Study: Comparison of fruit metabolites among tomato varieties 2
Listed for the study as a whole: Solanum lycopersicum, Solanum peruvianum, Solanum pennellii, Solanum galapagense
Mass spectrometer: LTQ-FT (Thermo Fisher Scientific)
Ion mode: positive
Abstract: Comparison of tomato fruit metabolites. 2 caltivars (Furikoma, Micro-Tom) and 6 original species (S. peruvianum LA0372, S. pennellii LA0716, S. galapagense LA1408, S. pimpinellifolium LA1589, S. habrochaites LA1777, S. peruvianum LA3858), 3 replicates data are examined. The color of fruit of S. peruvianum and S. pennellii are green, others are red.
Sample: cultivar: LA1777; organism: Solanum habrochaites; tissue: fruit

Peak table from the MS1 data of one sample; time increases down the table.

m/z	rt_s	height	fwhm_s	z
783.556	2385	2.4e4	18	-
782.602	2385	1.3e4	122	-
541.275	2385	9.2e3	16	-
810.939	2387	1.2e4	30	-
756.560	2388	1.3e4	17	-
308.001	2390	2.5e4	94	-
755.571	2390	1.6e4	66	-
239.212	2390	1.2e4	43	-
266.233	2393	4.1e4	29	-
541.283	2393	3.8e4	36	-
772.589	2393	1.1e4	21	-
1123.643	2393	9.7e3	27	-
380.044	2393	8.5e3	12	-
810.451	2394	8.0e3	29	-
338.343	2396	6.3e4	9	1
382.030	2396	1.5e4	8	-
454.304	2396	1.4e4	12	-
812.423	2396	1.2e4	14	-
469.348	2397	1.1e4	15	-
143.118	2399	1.2e4	15	-
394.321	2399	8.7e3	14	-
311.222	2400	3.5e4	8	-
381.037	2400	2.7e4	26	-
239.212	2400	1.0e4	27	-
377.038	2402	1.7e4	62	-
685.483	2402	1.4e4	39	-
236.184	2405	7.9e4	8	-
317.196	2405	2.1e4	12	-
377.046	2405	8.4e3	9	-
293.212	2406	3.9e4	12	-
1124.641	2406	6.6e3	12	-
668.388	2408	1.3e4	8	-
782.503	2408	6.8e3	12	-
249.206	2412	2.7e4	22	-
1141.664	2412	1.1e4	22	-
378.039	2414	5.0e4	86	-
540.956	2414	8.9e3	43	-
469.348	2414	8.5e3	13	-
143.118	2414	7.7e3	7	-
609.240	2414	6.9e3	46	-
